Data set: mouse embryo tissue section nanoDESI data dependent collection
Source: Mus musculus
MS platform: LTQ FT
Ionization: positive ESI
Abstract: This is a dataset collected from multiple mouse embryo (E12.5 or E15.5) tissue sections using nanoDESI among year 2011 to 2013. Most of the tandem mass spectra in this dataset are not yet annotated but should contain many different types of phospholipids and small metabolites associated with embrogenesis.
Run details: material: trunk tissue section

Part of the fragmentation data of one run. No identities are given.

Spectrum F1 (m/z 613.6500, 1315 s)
strong (>30%): 305.147 329.988 331.172 355.266 356.165 357.154 476.924 502.148 544.110 545.031 546.001 555.290 580.496 594.421 595.331 596.238. medium (10-30%): 501.198 567.199.

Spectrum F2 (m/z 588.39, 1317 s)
strong (>30%): 305.163. medium (10-30%): 518.970 520.022 529.399. weak (<10%): 451.081 452.179 475.059 476.125 497.119 498.260 527.203 528.170 541.191 542.036 543.370 555.354 569.311 569.924.

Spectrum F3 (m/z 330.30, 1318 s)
strong (>30%): 147.961 206.194 272.883 313.025. medium (10-30%): 108.052 149.918 201.033 204.974 217.022 261.168 262.118 268.294 269.304 312.137. weak (<10%): 150.964 219.049 271.143 281.128.

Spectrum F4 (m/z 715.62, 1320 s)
strong (>30%): 433.424 578.882 579.979 601.908 603.243 604.145 631.978 646.248 647.127 648.111 655.521 656.535 657.430 669.031 669.967 696.633 697.480. medium (10-30%): 577.876.

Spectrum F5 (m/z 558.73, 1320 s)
strong (>30%): 320.172 387.240 512.269 530.315. medium (10-30%): 321.321 388.322 429.154 433.330 486.336 490.052 501.466 513.338 529.302 531.296 540.216 541.354. weak (<10%): 490.925 499.317.

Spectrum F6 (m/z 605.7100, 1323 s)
strong (>30%): 469.338 493.197 494.185 530.437 536.503 537.186 538.125 545.422 547.518 558.986 560.189 561.266 572.265 573.424 576.307 586.506 587.434 595.703.

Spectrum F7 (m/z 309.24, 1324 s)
strong (>30%): 137.083 262.091 280.174. medium (10-30%): 263.108 279.195 290.141. weak (<10%): 190.191 221.023 234.172 236.110 251.242 281.118 291.085.

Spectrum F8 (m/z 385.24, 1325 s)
strong (>30%): 321.084 349.096 367.162. medium (10-30%): 350.105. weak (<10%): 287.268 322.037 368.095.

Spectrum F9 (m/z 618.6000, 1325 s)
strong (>30%): 558.227 559.255. medium (10-30%): 309.240 481.109 482.023 506.248 549.260 550.215 551.059 557.317 560.229 599.347 600.292 601.412. weak (<10%): 477.176 483.246 571.852 585.281.

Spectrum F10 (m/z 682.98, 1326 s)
strong (>30%): 614.985 637.257 653.327 654.472 655.324 664.518 665.494. medium (10-30%): 512.290 547.055 569.451 570.286 577.378 613.978 623.483 635.744 649.559 651.514 663.625.

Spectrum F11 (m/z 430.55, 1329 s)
strong (>30%): 402.134. medium (10-30%): 305.273 326.121 403.160. weak (<10%): 340.159 411.900 413.158.

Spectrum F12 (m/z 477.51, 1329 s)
strong (>30%): 169.945 305.209 352.138 365.261 373.138 403.184 419.266 449.223 459.350. medium (10-30%): 357.234 359.105 405.342 408.916 417.302 418.331 444.405 445.354 450.217.

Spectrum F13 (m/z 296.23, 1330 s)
strong (>30%): 237.169 277.167. medium (10-30%): 207.155 233.261 235.163 249.170 263.157 278.207. weak (<10%): 104.017 123.069 150.005 165.053 176.831 221.109 223.141 227.070 228.116 251.296.

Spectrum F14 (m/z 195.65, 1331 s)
strong (>30%): 88.972 151.010 152.101 163.086. medium (10-30%): 121.026 132.895 135.100 137.136 139.084 148.089 149.082 167.192 177.166 178.103 179.136. weak (<10%): 122.948 164.123 183.000.

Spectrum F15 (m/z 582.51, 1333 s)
strong (>30%): 261.068 262.196 331.116 342.182 343.152 456.168 523.288 535.267 549.299 553.155 563.357. medium (10-30%): 330.152 469.182 514.057 521.343 524.398 564.460 565.374.

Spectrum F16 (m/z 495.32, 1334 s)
strong (>30%): 439.257. medium (10-30%): 346.968 383.161 426.057 427.077 435.033 437.312 440.282 463.400 476.295 477.263 478.210. weak (<10%): 348.118 369.196 382.124 436.139 449.217 462.235.

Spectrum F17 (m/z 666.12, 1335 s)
strong (>30%): 552.333 608.389 609.336. medium (10-30%): 553.280 580.938 597.075 597.903 605.397 606.395 607.604 621.052 633.484 647.404 648.486. weak (<10%): 383.327 528.903 619.092 619.913.

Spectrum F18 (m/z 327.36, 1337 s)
strong (>30%): 291.149 294.070 295.192 309.024 310.121. medium (10-30%): 180.934 186.073 191.035 214.164 215.055 216.102 230.154 233.064 259.016 259.963 263.102 283.156 292.067.

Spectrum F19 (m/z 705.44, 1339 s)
strong (>30%): 342.099 580.191 635.890 645.352 646.436 659.115. medium (10-30%): 261.088 467.185 568.924 591.910 619.792 636.977 637.913 672.436 673.498 686.619 687.618 703.597.

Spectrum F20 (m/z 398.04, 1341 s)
strong (>30%): 329.280. medium (10-30%): 330.336 337.287 379.179. weak (<10%): 207.072 208.074 309.333 311.960 313.190 338.176 339.182 340.313 351.090 365.227 380.172.

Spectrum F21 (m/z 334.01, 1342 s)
strong (>30%): 185.955 261.125 271.971. medium (10-30%): 164.891 207.053 208.150 214.173 228.132 265.018 275.200 287.147 290.210 305.101 315.152 316.103. weak (<10%): 147.982 187.086 262.132.

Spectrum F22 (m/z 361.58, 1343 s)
strong (>30%): 214.012. medium (10-30%): 122.052 170.114 191.064 228.146 293.097 303.271 314.972 329.201 343.239 344.228. weak (<10%): 208.161 214.933 219.799 249.021 301.178 302.313 317.377.

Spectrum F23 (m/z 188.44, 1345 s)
strong (>30%): 144.064 146.055 172.071. medium (10-30%): 130.163 171.115. weak (<10%): 76.927 86.080 126.146 170.177.

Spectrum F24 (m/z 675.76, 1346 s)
strong (>30%): 393.279 538.958 562.165 606.175 607.201 608.040 615.347 616.214 617.410 628.428 630.048 657.529 658.419. medium (10-30%): 533.246 563.300 564.232 643.454 656.693.

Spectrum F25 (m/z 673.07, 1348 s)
strong (>30%): 389.125 390.193 613.424. medium (10-30%): 305.144 536.054 603.983 605.033 614.346 627.249 641.511 655.433. weak (<10%): 306.242 391.275 536.970 611.404 612.423 615.390 654.435.

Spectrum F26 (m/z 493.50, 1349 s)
strong (>30%): 214.080 347.158 368.150 381.261 382.185 425.145 433.356 435.240 461.365 474.328 475.345 476.314. medium (10-30%): 329.302 424.132 447.206 450.191 460.173 462.386.

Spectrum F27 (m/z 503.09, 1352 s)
strong (>30%): 355.096 356.101 361.056 391.061 405.106 445.358 484.122 485.306. medium (10-30%): 376.119 377.014 390.146 415.469 434.076 435.098 443.254 459.299 471.479 486.280.

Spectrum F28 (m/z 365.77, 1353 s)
strong (>30%): 185.073 203.111 262.152 307.309 347.131. medium (10-30%): 126.063 183.113 219.033 247.051 263.201 305.217 308.247 319.030 321.156 348.200. weak (<10%): 293.260 297.013 333.181.

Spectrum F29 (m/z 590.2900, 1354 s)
strong (>30%): 307.269 453.059 477.173 501.298 521.097 529.407 531.460 543.181 545.379 557.007 571.358 572.328 573.149. medium (10-30%): 478.253 499.122 522.050 544.302 558.370.

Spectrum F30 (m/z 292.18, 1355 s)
strong (>30%): 158.957 235.112 263.152 273.121 275.258. medium (10-30%): 163.176 165.066 181.005 193.097 205.166 221.197 231.030 233.116 244.991 246.956 251.302 261.075 264.280.

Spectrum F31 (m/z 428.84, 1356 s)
strong (>30%): 402.220 411.039. medium (10-30%): 326.157. weak (<10%): 340.180 358.297.

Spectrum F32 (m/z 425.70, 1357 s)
strong (>30%): 408.051. medium (10-30%): 362.009 376.097 378.185 380.149 409.058. weak (<10%): 334.121 363.036 379.143.

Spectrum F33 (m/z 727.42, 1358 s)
strong (>30%): 653.269 699.274. medium (10-30%): 373.244 430.252 433.332 607.191 609.336 623.310 655.246 700.262. weak (<10%): 477.233 509.244 555.166 563.264 602.362 654.240 657.955 667.659.

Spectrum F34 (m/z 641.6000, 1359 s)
strong (>30%): 277.151 283.250 335.342 515.143 529.180 568.300 569.316 571.883 573.064 595.319 596.277 597.380 608.437 609.382 613.246 622.386 623.366 624.551.

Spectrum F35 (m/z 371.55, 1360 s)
strong (>30%): 191.135 224.058 283.343 303.159 309.965 325.270 327.264 328.075 329.185 339.268 353.239 354.119. medium (10-30%): 229.807 235.011 259.065 308.273 326.189 335.268.

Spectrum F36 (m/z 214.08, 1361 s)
strong (>30%): 153.111 181.072 185.103 195.185 196.100. medium (10-30%): 116.095 119.944 134.877 136.061 138.107 157.207 158.050 167.202 169.137 170.137 183.192 197.194 202.938.

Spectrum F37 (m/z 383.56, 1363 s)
strong (>30%): 305.225 321.044 349.109. medium (10-30%): 367.215. weak (<10%): 293.008.

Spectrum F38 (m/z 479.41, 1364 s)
strong (>30%): 200.101 333.101 353.184 366.251 374.230 382.217 404.170 405.220 411.125 419.258 420.392 421.312 446.288 447.385 450.280 460.227 461.279 462.171.

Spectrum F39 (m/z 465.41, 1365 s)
strong (>30%): 397.159 405.279 406.223 407.426 419.332 432.359 446.328 447.361. medium (10-30%): 185.972 317.235 318.212 329.302 337.265 338.164 352.146 376.295 396.001 433.466.

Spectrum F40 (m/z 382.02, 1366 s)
strong (>30%): 191.021 213.995 313.108 321.244 322.323 323.178 327.217 349.249 363.198 364.194. medium (10-30%): 267.287 293.172 320.036 324.035 335.126 337.193 365.055 366.024.

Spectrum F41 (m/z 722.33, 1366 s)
strong (>30%): 533.112 659.023 705.222. medium (10-30%): 358.226 595.632 596.295 609.162 613.207 615.290 653.141 654.128 661.378 675.017 676.445 688.479 689.609 703.484 704.568.

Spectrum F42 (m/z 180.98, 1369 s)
strong (>30%): 122.969 148.014 163.175. medium (10-30%): 78.947 101.024 101.961 103.029 136.911 138.909. weak (<10%): 145.128.

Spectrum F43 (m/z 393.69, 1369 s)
strong (>30%): 281.210 290.271 335.305 375.301. medium (10-30%): 126.037 257.142 282.224 291.338 305.283 326.005 331.897 333.217 334.175 336.397 361.251 362.394 376.347. weak (<10%): 350.312.

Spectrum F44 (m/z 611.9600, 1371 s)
strong (>30%): 355.018 356.183 464.357 551.299 578.624 579.469 593.219 594.346. medium (10-30%): 305.135 498.520 499.231 521.079 543.168 553.317 565.005 568.256 575.380 592.416.

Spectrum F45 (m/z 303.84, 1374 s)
strong (>30%): 277.139 286.108. medium (10-30%): 259.125 271.041. weak (<10%): 191.025.

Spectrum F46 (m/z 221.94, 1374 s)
strong (>30%): 162.856 165.132 193.024 204.110. medium (10-30%): 70.017 89.074 125.918 142.916 153.995 161.084 175.108 177.082 178.135 188.974 195.094 203.204 205.057. weak (<10%): 69.016.

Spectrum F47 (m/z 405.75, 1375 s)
strong (>30%): 280.087 293.208 338.059 345.365 347.220 359.233 361.271 373.322 387.263 388.298. medium (10-30%): 303.167 306.208 317.238 321.193 337.044 348.267 360.232 374.402.

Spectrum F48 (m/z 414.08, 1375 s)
strong (>30%): 301.167. medium (10-30%): 171.033 302.190. weak (<10%): 189.107 397.173.

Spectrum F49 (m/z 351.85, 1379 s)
strong (>30%): 293.148 319.311 333.191 334.167. medium (10-30%): 223.000 224.019 247.072 263.111 273.128 274.709 277.224 282.988 289.258 291.229 292.221 294.219 305.023 307.162.

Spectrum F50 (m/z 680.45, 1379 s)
strong (>30%): 652.320 653.264 663.428. medium (10-30%): 576.234 647.354 661.359 662.717. weak (<10%): 305.251 397.306 430.168 555.254 590.231 612.109 619.431 633.053 645.795 648.462 650.868.

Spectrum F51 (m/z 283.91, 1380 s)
strong (>30%): 158.055 209.078 236.956 253.110 254.930. medium (10-30%): 125.910 238.003 251.066. weak (<10%): 154.099 159.022 172.005 207.070 210.040 222.979 252.146 265.219.

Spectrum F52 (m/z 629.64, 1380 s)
strong (>30%): 561.350 568.332 569.370 570.276 571.547 596.566 597.457 610.483 611.405. medium (10-30%): 346.308 516.053 529.448 541.440 544.203 572.401 582.570 585.339 593.190.

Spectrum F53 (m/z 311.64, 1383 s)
strong (>30%): 253.244 279.130 293.275. medium (10-30%): 95.028 170.031 181.211 191.045 214.055 223.096 237.126 247.937 250.088 251.167 255.288 268.130 280.202 283.347 294.228.

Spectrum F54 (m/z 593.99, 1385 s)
strong (>30%): 311.186 457.147 507.811 509.313 525.029 526.127 533.274 535.403 547.283 561.442 575.514 576.379. medium (10-30%): 309.339 405.499 447.219 519.081 562.321 574.652.

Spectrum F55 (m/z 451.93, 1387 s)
strong (>30%): 383.040 419.189. medium (10-30%): 170.091 315.102 340.125 377.204 384.134 391.266 392.328 393.150 394.331 405.070 420.249 432.781 433.444 434.303. weak (<10%): 347.310 408.214.

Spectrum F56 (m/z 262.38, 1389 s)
strong (>30%): 150.049 164.926 203.089 235.035. medium (10-30%): 195.117 200.961 213.912 216.045 234.090 245.049. weak (<10%): 134.976 136.065 139.025 173.143 190.157 194.250 198.180 240.149.

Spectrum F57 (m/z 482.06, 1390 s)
strong (>30%): 413.219 414.224 423.260 449.360 463.243. medium (10-30%): 203.040 334.956 345.314 369.191 370.212 376.180 393.282 397.296 421.213 422.219 435.138 437.404 464.208.

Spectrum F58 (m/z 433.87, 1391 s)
strong (>30%): 405.179. medium (10-30%): 151.037 262.097 359.141 361.277 375.304 387.219 406.297 415.314. weak (<10%): 195.171 261.090 304.119 313.001 360.154 365.143 373.296 388.229 416.313.

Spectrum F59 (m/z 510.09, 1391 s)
strong (>30%): 382.136 441.065 449.195 451.312 477.405 491.308 492.168 493.272. medium (10-30%): 341.259 363.013 397.199 398.174 421.303 435.341 442.190 463.304 465.159 481.301.

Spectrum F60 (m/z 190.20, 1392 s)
strong (>30%): 144.048 172.976. medium (10-30%): 171.993. weak (<10%): 145.152 147.045.
